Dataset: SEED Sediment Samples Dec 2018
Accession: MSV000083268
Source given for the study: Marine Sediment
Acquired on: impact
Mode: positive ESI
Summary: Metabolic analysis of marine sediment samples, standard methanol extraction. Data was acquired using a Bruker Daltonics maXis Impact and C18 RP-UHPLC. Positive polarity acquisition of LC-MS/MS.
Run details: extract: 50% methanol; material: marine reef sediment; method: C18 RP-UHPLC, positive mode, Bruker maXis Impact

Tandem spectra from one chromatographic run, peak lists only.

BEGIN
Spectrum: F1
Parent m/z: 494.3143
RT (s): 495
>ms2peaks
• 494.3134: 1000
• 309.2797: 18
• 128.9536: 9
• 158.9633: 6
• 463.2586: 5
END

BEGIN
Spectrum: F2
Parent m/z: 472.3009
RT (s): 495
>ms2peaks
• 472.2998: 1000
• 309.2802: 78
• 200.9512: 72
END

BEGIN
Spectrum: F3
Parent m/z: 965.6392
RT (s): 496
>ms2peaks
• 965.6376: 1000
• 226.9519: 44
• 158.9648: 21
• 200.9537: 21
• 963.5825: 14
• 420.8864: 12
• 216.9255: 11
• 833.5616: 11
END

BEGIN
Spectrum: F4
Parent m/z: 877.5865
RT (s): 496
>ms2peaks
• 877.5859: 1000
END

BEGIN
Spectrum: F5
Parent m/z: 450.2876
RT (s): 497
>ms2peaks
• 450.2840: 1000
• 450.7874: 667
END

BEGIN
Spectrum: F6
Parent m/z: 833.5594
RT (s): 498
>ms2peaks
• 833.5598: 1000
END

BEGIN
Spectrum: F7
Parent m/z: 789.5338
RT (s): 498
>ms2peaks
• 789.5332: 1000
END

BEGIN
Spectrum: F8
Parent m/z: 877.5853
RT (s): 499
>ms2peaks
• 877.5847: 1000
• 745.5060: 63
• 411.1891: 50
• 876.0390: 49
• 216.9219: 48
• 200.9504: 46
• 746.5273: 45
• 875.5356: 44
• 301.2069: 42
• 226.9532: 41
• 336.9271: 34
• 789.5317: 28
• 857.2014: 26
• 404.9217: 24
END

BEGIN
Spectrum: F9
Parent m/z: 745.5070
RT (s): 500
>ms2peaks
• 745.5072: 1000
END

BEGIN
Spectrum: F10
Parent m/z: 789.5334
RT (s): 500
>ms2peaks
• 789.5337: 1000
• 787.9932: 6
END

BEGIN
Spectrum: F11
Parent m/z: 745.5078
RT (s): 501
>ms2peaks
• 745.5083: 1000
• 200.9521: 20
• 743.4702: 10
• 336.9282: 7
• 743.9651: 6
• 226.9471: 6
END

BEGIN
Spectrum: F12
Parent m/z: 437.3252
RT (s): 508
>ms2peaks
• 437.3232: 1000
• 435.3083: 418
END

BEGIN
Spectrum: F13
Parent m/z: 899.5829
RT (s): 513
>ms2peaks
• 899.5801: 1000
• 226.9509: 101
• 307.2630: 52
• 352.9010: 49
• 420.9035: 45
• 200.9532: 43
• 216.9433: 41
• 896.5522: 35
• 177.1123: 26
• 158.9594: 25
• 488.8941: 25
• 896.2255: 24
END

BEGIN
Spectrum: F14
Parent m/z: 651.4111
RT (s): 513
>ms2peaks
• 649.4146: 1000
• 200.9518: 93
• 174.9496: 66
• 226.9523: 45
END

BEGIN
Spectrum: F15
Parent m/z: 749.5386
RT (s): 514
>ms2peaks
• 749.5381: 1000
• 226.9518: 135
• 216.9220: 125
• 158.9633: 74
• 746.5046: 46
• 352.9011: 36
• 747.4660: 35
• 140.0680: 31
• 200.9495: 30
• 746.4529: 28
END

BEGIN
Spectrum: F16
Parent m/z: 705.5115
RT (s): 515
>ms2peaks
• 705.5114: 1000
• 226.9515: 119
• 158.9632: 48
• 200.9555: 36
• 703.4689: 21
• 362.9332: 18
• 234.9039: 14
• 671.4422: 14
END

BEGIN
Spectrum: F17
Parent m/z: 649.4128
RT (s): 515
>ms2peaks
• 649.4153: 1000
• 615.4246: 333
• 646.4513: 98
• 616.4337: 85
• 252.8788: 77
• 647.4352: 60
• 226.9459: 58
• 158.9628: 55
• 200.9550: 55
END

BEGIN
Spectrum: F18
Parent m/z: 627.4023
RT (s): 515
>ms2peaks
• 627.3998: 1000
• 624.0349: 312
• 625.0427: 56
• 226.9599: 48
• 542.0251: 27
• 200.9518: 26
• 352.9079: 24
• 90.9779: 23
• 624.3813: 19
END

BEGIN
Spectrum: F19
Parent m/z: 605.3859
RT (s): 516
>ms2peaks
• 605.3867: 1000
• 200.9523: 119
• 216.9254: 22
• 158.9650: 20
• 336.9255: 19
• 311.2974: 17
• 603.4279: 16
• 64.9786: 16
• 312.2968: 15
END

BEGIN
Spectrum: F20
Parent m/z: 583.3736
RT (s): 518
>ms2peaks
• 583.3732: 1000
• 311.2917: 40
• 184.8883: 15
• 128.9523: 11
• 90.9758: 9
• 226.9503: 9
END

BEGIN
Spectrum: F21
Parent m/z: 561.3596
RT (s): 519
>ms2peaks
• 561.3607: 1000
• 311.2973: 18
• 559.5148: 15
• 559.1302: 12
• 559.4232: 9
• 200.9565: 9
• 226.9506: 9
• 90.9773: 7
• 310.8322: 7
• 174.9568: 7
• 312.2948: 7
• 558.3585: 7
END

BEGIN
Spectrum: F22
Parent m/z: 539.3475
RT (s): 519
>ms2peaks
• 539.3469: 1000
• 200.9518: 95
• 311.2944: 32
• 226.9489: 11
• 90.9760: 10
• 206.8929: 9
• 312.2998: 9
END

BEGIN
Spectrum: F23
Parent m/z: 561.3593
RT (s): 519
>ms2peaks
• 561.3581: 1000
• 311.2957: 42
• 559.5197: 40
• 559.1300: 28
• 158.9624: 18
• 226.9476: 18
• 419.2323: 17
• 218.9207: 15
END

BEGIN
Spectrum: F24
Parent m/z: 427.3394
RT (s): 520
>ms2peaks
• 427.3376: 1000
• 158.9649: 115
• 90.9772: 92
• 184.8877: 35
• 226.9529: 26
END

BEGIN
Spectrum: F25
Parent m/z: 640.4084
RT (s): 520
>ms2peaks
• 640.4055: 1000
• 311.2915: 84
• 283.2620: 73
• 158.9643: 61
• 638.6222: 59
• 226.9482: 55
• 637.3923: 43
• 200.9511: 43
• 232.9093: 42
END

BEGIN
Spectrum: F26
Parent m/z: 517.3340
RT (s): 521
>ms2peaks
• 517.3336: 1000
• 311.2908: 31
• 312.2985: 14
• 515.3859: 14
• 184.8902: 11
• 90.9744: 9
END

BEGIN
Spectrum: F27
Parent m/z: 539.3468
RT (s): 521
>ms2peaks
• 539.3461: 1000
• 200.9518: 505
• 311.2947: 70
• 282.2825: 39
• 184.8892: 38
• 256.2600: 34
• 128.9558: 32
• 201.9567: 31
END

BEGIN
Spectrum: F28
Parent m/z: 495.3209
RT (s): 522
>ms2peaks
• 495.3197: 1000
• 158.9648: 35
• 226.9499: 25
• 184.8849: 23
• 311.2939: 18
END

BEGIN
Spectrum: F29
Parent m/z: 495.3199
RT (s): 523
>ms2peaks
• 495.3195: 1000
• 158.9677: 75
• 90.9766: 62
• 184.8877: 59
• 226.9491: 55
• 185.8868: 22
END

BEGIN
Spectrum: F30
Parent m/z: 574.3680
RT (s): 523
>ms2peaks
• 574.3670: 1000
• 184.8864: 11
• 572.0381: 10
• 571.3729: 10
• 337.3067: 9
• 158.9615: 7
END

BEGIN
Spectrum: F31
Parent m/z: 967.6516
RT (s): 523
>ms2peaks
• 967.6528: 1000
• 226.9498: 52
• 420.8952: 36
• 200.9505: 29
• 624.8625: 24
• 965.6149: 23
• 488.8814: 22
• 556.8687: 21
• 216.9260: 19
• 362.9345: 16
END

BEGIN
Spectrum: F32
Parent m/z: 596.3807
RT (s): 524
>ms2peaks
• 200.9519: 1000
• 596.3818: 722
• 216.9212: 111
• 190.9229: 105
END

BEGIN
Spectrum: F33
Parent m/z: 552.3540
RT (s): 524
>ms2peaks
• 552.3533: 1000
• 550.6265: 63
• 226.9519: 9
• 158.9620: 8
END

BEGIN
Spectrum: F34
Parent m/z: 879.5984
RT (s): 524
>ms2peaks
• 879.5984: 1000
• 877.5822: 14
• 336.9244: 7
• 226.9531: 6
• 200.9513: 5
END

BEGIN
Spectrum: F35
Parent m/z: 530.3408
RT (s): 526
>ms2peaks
• 530.3396: 1000
• 200.9508: 77
• 90.9753: 23
• 140.0681: 17
• 184.8845: 13
• 337.3089: 13
END

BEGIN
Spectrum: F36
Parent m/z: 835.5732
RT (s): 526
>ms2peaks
• 835.5726: 1000
• 833.5556: 45
• 226.9514: 16
• 158.9658: 5
END

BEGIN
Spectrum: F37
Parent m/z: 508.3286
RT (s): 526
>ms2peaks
• 508.3287: 1000
• 505.3352: 17
• 158.9642: 17
• 83.0846: 16
• 283.2641: 16
END

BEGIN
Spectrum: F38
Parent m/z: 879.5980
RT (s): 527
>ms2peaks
• 879.5970: 1000
• 200.9512: 172
• 226.9513: 158
• 336.9239: 89
• 404.9152: 86
• 158.9634: 79
• 472.9040: 66
• 837.8486: 37
• 90.9770: 35
• 853.1878: 33
END

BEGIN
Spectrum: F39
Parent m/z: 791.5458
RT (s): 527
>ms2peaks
• 791.5453: 1000
• 789.5289: 62
• 226.9490: 7
END

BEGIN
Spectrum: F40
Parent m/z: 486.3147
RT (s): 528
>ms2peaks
• 486.3125: 1000
• 158.9641: 382
• 226.9506: 270
• 216.9232: 171
• 228.2340: 163
• 184.8914: 137
• 90.9775: 107
END

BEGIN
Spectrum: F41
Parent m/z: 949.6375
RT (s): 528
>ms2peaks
• 949.6395: 1000
• 226.9519: 25
• 158.9628: 11
• 336.9240: 10
• 200.9498: 10
• 472.9047: 5
END

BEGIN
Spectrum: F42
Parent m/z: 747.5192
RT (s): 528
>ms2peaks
• 747.5195: 1000
• 200.9514: 20
• 226.9517: 7
• 336.9254: 6
• 216.9238: 5
END

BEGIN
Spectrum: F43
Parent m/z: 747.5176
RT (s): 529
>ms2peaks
• 747.5181: 1000
• 200.9514: 36
• 745.5003: 17
• 226.9503: 15
• 336.9256: 12
• 404.9120: 7
• 724.7795: 6
• 216.9241: 6
• 158.9631: 5
END

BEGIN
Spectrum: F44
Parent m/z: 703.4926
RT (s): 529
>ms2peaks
• 703.4919: 1000
• 226.9510: 18
• 158.9638: 9
END

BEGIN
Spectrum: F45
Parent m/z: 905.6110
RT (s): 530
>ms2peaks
• 905.6108: 1000
• 226.9508: 33
• 216.9221: 13
• 158.9652: 13
• 362.9204: 11
• 200.9516: 8
• 90.9787: 7
• 430.9256: 6
• 337.3061: 6
END

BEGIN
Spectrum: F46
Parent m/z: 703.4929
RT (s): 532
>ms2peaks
• 703.4923: 1000
• 226.9502: 405
• 158.9631: 170
• 701.4821: 144
• 362.9243: 76
• 200.9520: 65
• 700.7580: 57
• 699.9689: 56
• 294.8680: 48
• 368.8844: 44
• 700.9339: 44
• 681.0916: 39
• 216.9168: 38
• 430.9041: 38
END

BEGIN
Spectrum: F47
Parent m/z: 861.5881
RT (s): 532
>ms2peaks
• 861.5840: 1000
• 226.9490: 109
• 796.5092: 50
• 838.1649: 45
• 158.9618: 39
• 320.8607: 36
• 456.8380: 36
• 200.9536: 34
• 859.4759: 27
• 838.8589: 26
END

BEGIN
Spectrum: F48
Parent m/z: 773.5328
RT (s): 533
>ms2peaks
• 773.5328: 1000
• 226.9506: 17
• 329.2431: 7
• 158.9633: 5
END

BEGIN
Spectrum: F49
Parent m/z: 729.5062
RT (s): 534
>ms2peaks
• 729.5068: 1000
• 252.8733: 7
• 307.2616: 7
• 200.9473: 7
• 664.4224: 6
END

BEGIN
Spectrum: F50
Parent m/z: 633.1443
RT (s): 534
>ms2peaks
• 633.1432: 1000
• 226.9508: 234
• 158.9614: 81
• 429.3327: 71
• 631.4772: 61
• 294.8624: 56
• 631.4500: 55
• 242.8405: 46
• 329.2411: 45
• 631.3915: 43
• 311.2838: 42
END

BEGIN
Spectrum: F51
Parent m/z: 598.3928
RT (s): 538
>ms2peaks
• 598.3928: 1000
• 200.9498: 200
• 596.3735: 113
• 190.9223: 69
• 311.2947: 47
• 596.5905: 40
• 312.3213: 39
• 226.9507: 36
• 596.8778: 32
• 326.8968: 30
• 336.9258: 29
• 158.9617: 24
• 184.8887: 21
END

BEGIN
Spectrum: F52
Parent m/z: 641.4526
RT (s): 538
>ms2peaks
• 641.4518: 1000
• 311.2907: 219
• 200.9486: 177
• 639.3967: 160
• 158.9615: 150
• 283.2563: 133
• 284.2636: 126
• 639.8990: 94
• 242.8444: 73
• 571.8610: 71
END

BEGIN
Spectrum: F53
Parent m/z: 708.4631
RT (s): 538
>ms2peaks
• 708.4640: 1000
• 200.9511: 167
• 368.8815: 56
• 226.9462: 43
• 158.9596: 41
• 307.2600: 35
• 705.9424: 35
• 310.9254: 34
END

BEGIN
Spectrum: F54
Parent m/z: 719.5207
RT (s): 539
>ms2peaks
• 719.5206: 1000
• 686.9532: 59
• 378.9127: 30
• 310.9254: 30
• 320.8611: 29
• 200.9515: 28
• 686.4550: 28
• 242.9376: 25
• 695.7648: 23
• 158.9622: 22
• 226.9510: 20
• 174.9515: 18
• 717.4999: 17
• 252.8756: 17
• 687.4426: 16
• 716.4793: 14
• 90.9769: 13
• 446.8945: 13
END

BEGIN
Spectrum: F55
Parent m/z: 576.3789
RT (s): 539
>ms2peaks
• 576.3788: 1000
• 574.3613: 328
• 574.8636: 225
• 158.9634: 70
• 216.9244: 41
• 346.8006: 40
• 200.9521: 35
END

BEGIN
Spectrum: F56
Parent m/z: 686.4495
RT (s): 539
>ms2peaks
• 686.4493: 1000
• 216.9204: 120
• 226.9494: 116
• 200.9524: 104
• 683.4252: 86
• 353.2783: 52
• 158.9613: 49
• 280.8935: 45
END

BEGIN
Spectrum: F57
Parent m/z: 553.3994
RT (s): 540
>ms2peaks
• 553.4011: 1000
• 550.6235: 909
• 551.6208: 438
• 226.9473: 204
• 216.9189: 191
• 158.9641: 185
• 90.9780: 181
• 298.3430: 149
END

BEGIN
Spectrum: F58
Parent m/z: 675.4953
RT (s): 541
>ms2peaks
• 675.4938: 1000
• 200.9500: 142
• 336.9213: 32
• 226.9497: 13
• 404.9095: 13
• 216.9227: 11
• 158.9629: 6
END

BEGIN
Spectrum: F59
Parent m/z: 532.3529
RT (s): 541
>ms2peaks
• 532.3510: 1000
• 200.9500: 138
• 226.9482: 46
• 190.9199: 44
• 90.9762: 42
• 158.9630: 31
END

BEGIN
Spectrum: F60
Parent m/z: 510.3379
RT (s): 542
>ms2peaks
• 283.2599: 1000
• 256.2609: 983
• 510.3373: 898
• 284.2617: 151
• 274.2711: 128
• 257.2628: 91
• 311.2924: 65
• 184.8852: 58
• 228.2278: 54
• 88.0739: 34
• 102.0899: 34
• 507.8004: 34
END

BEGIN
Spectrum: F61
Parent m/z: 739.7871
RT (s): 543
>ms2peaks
• 739.7859: 1000
• 200.9497: 230
• 226.9477: 173
• 695.7593: 167
• 336.9204: 106
• 737.4864: 106
• 695.4274: 62
• 641.0428: 61
• 696.1010: 60
• 675.5143: 49
• 307.2566: 39
• 640.0384: 38
• 497.3358: 37
• 696.4417: 34
END

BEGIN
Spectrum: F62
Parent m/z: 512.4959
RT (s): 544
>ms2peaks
• 256.2600: 1000
• 512.4956: 915
• 283.2597: 857
• 284.2647: 189
• 257.2624: 166
• 311.2896: 68
• 228.2232: 53
• 510.8421: 46
• 274.2713: 45
• 510.3401: 37
• 88.0731: 36
• 184.8880: 30
END

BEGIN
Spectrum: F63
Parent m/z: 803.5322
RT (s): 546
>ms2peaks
• 413.2608: 1000
• 414.2641: 274
• 301.1372: 101
• 415.2672: 39
END

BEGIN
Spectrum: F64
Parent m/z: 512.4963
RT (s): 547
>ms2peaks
• 256.2597: 1000
• 512.4968: 696
• 283.2596: 678
• 284.2624: 160
• 257.2654: 153
• 228.2288: 90
• 311.2914: 80
• 184.8859: 57
• 274.2701: 57
• 285.2703: 36
END

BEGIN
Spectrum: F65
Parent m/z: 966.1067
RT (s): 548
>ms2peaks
• 966.1077: 1000
• 226.9471: 141
• 900.0696: 78
• 158.9619: 76
• 899.5733: 67
• 200.9480: 65
• 352.9110: 53
• 216.9218: 49
• 624.8563: 44
• 556.8694: 41
• 420.8830: 41
• 307.2539: 39
• 816.9792: 36
• 362.9201: 31
• 310.9244: 25
• 488.8796: 25
• 430.9036: 21
• 933.5793: 21
END

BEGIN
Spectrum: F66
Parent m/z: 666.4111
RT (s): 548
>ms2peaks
• 666.4095: 1000
• 664.4319: 832
• 663.4180: 561
• 200.9482: 484
• 311.2897: 302
• 158.9610: 285
• 226.9477: 248
• 326.8900: 138
• 90.9734: 118
• 566.6581: 118
• 663.9181: 116
• 336.9223: 112
• 394.8987: 108
• 128.9499: 88
• 216.9168: 88
• 309.2791: 82
• 497.3362: 77
END

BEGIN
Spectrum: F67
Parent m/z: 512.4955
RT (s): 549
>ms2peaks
• 256.2594: 1000
• 512.4975: 919
• 283.2592: 871
• 257.2650: 198
• 284.2615: 181
• 228.2304: 159
• 311.2877: 126
• 274.2702: 86
• 88.0739: 57
• 252.8716: 47
• 184.8882: 44
• 510.3330: 42
• 258.2649: 35
• 242.8439: 34
END

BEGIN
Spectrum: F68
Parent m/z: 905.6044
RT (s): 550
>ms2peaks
• 905.6036: 1000
• 226.9482: 151
• 877.5599: 60
• 362.9245: 32
• 878.0460: 31
• 200.9496: 29
• 158.9612: 28
• 430.9021: 25
• 902.0776: 24
• 901.5885: 20
• 834.0298: 14
• 368.8820: 13
• 177.1082: 12
• 294.9290: 11
• 430.8353: 10
• 566.8873: 10
END

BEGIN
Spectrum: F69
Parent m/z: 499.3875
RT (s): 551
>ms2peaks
• 499.3897: 1000
• 158.9612: 238
• 90.9752: 106
• 184.8839: 79
• 226.9493: 75
• 252.8731: 33
• 320.8620: 22
END

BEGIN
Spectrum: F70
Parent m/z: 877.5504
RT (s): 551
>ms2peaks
• 877.5509: 1000
• 200.9489: 163
• 226.9462: 160
• 728.4279: 72
• 404.9106: 65
• 336.9212: 57
• 840.5395: 49
• 841.0440: 47
• 158.9615: 43
• 472.8931: 41
• 90.9756: 39
• 728.9406: 37
• 812.0237: 35
• 307.2607: 34
• 813.0164: 30
• 875.5698: 29
• 216.9186: 25
• 326.9010: 24
END

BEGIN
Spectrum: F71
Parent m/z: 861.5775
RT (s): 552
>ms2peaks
• 861.5766: 1000
• 226.9468: 160
• 833.5308: 73
• 200.9503: 62
• 158.9647: 49
• 216.9229: 45
• 320.8607: 43
• 834.0355: 42
• 456.8292: 29
• 520.7545: 25
• 388.8422: 23
• 394.8760: 21
• 524.8145: 21
• 790.0093: 19
• 308.2628: 19
• 90.9774: 18
• 384.8550: 17
• 420.8786: 17
END

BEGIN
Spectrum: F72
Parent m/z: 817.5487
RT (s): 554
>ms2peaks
• 817.5492: 1000
• 226.9470: 18
• 216.9164: 9
• 200.9491: 9
• 420.8776: 7
• 158.9619: 7
• 352.8929: 6
END

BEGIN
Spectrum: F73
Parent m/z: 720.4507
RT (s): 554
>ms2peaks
• 720.4506: 1000
• 718.7678: 292
• 310.9210: 150
• 378.9051: 111
• 174.9511: 107
• 158.9608: 82
• 252.8733: 71
• 200.9472: 64
• 320.8585: 64
• 686.4506: 62
• 90.9746: 59
• 226.9445: 53
• 644.6032: 46
• 700.7634: 46
• 378.8171: 44
• 242.9343: 42
• 514.7960: 38
• 388.8453: 36
END

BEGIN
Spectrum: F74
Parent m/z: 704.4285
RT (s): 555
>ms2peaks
• 226.9473: 1000
• 704.4300: 930
• 158.9610: 436
• 200.9496: 201
• 362.9214: 145
• 174.9473: 73
• 227.9488: 71
• 232.9080: 70
• 430.9064: 67
• 701.4470: 64
• 404.9131: 60
• 685.4120: 59
• 90.9749: 58
• 294.8618: 58
• 336.9276: 54
• 216.9164: 52
• 362.8523: 50
END
